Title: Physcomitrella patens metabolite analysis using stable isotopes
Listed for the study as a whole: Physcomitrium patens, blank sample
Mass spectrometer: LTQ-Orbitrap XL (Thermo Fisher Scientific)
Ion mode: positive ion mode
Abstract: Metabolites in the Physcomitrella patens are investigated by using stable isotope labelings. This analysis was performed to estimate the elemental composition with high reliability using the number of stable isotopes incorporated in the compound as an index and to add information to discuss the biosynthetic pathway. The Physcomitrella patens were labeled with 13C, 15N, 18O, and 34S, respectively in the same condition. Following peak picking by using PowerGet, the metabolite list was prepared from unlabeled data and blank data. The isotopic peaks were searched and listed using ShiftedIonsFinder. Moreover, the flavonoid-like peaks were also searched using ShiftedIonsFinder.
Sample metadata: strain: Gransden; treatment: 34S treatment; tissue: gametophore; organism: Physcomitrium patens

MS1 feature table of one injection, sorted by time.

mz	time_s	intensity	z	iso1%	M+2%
425.268	938	1.3e5	-	-	-
359.281	940	4.5e5	1	20	-
298.150	940	2.8e5	-	-	-
195.144	940	2.2e5	-	-	-
604.125	940	1.4e5	-	-	-
602.129	940	1.4e5	-	-	-
386.181	941	2.6e5	-	-	-
414.161	941	1.7e5	-	-	-
368.223	943	2.5e5	-	-	-
611.228	943	1.3e5	-	-	-
316.085	944	6.3e5	1	18	73
460.158	944	5.0e5	1	16	-
546.800	944	5.0e5	2	66	-
170.141	944	3.9e5	-	-	-
170.129	944	2.9e5	-	-	-
170.189	944	2.6e5	-	-	-
339.324	944	2.0e5	-	-	-
339.336	944	1.9e5	-	-	-
390.113	944	1.6e5	-	-	-
170.130	944	1.3e5	-	-	-
170.119	944	1.3e5	-	-	-
339.261	944	1.3e5	-	-	-
170.163	948	6.1e5	-	-	-
392.223	948	4.7e5	2	41	-
570.332	948	2.5e5	1	32	57
375.289	948	1.9e5	-	-	-
783.439	948	1.6e5	1	42	-
408.096	948	1.3e5	-	-	-
214.655	949	3.7e5	2	36	-
180.138	949	3.6e5	1	15	-
208.655	949	2.4e5	-	-	-
147.044	951	5.7e5	1	12	-
361.077	951	2.6e5	-	-	-
283.081	951	2.4e5	-	-	-
276.108	951	2.1e5	-	-	-
377.648	953	4.4e5	2	36	-
479.187	953	2.1e5	1	18	-
607.144	953	1.7e5	-	-	-
569.209	954	3.3e5	1	25	-
456.144	954	1.9e5	-	-	-
